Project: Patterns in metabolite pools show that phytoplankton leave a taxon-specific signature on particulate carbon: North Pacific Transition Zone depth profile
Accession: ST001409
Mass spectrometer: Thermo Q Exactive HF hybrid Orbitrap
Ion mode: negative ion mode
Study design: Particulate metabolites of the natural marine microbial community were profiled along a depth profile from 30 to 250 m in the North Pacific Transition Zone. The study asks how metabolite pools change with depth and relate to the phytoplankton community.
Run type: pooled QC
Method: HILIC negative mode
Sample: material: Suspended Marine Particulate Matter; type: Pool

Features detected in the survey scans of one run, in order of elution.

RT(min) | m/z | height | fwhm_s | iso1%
6.47 | 60.979 | 1.7e5 | 18 | -
6.48 | 135.944 | 3.9e5 | 126 | -
6.48 | 88.003 | 1.5e5 | 71 | -
6.48 | 210.060 | 1.0e5 | 6 | -
6.50 | 61.027 | 3.2e5 | 24 | -
6.50 | 325.185 | 1.2e5 | 13 | -
6.51 | 138.019 | 8.9e4 | 15 | -
6.53 | 143.071 | 8.8e4 | 5 | -
6.54 | 230.104 | 1.2e5 | 11 | -
6.54 | 78.918 | 1.2e5 | 15 | -
6.56 | 132.056 | 3.6e5 | 3 | -
6.56 | 91.029 | 3.2e5 | 5 | -
6.56 | 92.024 | 2.1e5 | 5 | -
6.56 | 81.045 | 1.9e5 | 22 | -
6.56 | 120.056 | 1.8e5 | 15 | -
6.56 | 140.071 | 9.9e4 | 8 | -
6.56 | 235.122 | 8.6e4 | 6 | -
6.56 | 90.970 | 8.6e4 | 9 | -
6.57 | 123.056 | 1.9e5 | 13 | -
6.57 | 102.055 | 1.0e5 | 8 | -
6.59 | 110.035 | 1.8e5 | 12 | -
6.60 | 226.083 | 1.7e5 | 9 | -
6.62 | 421.170 | 1.1e5 | 9 | -
6.62 | 170.082 | 1.0e5 | 5 | -
6.62 | 160.911 | 9.0e4 | 6 | -
6.63 | 101.023 | 1.7e5 | 146 | -
6.63 | 226.054 | 1.2e5 | 23 | -
6.65 | 80.916 | 1.6e5 | 41 | -
6.65 | 158.911 | 8.9e4 | 9 | -
6.66 | 238.109 | 1.8e5 | 53 | -
6.66 | 187.061 | 1.1e5 | 17 | -
6.68 | 560.877 | 4.7e5 | 4 | -
6.68 | 100.960 | 3.5e5 | 12 | -
6.68 | 60.979 | 1.3e5 | 4 | -
6.68 | 111.019 | 1.1e5 | 24 | -
6.68 | 137.035 | 8.9e4 | 10 | -
6.68 | 210.060 | 8.6e4 | 12 | -
6.69 | 199.170 | 1.1e5 | 24 | -
6.69 | 156.066 | 1.0e5 | 10 | -
6.69 | 100.039 | 9.3e4 | 5 | -
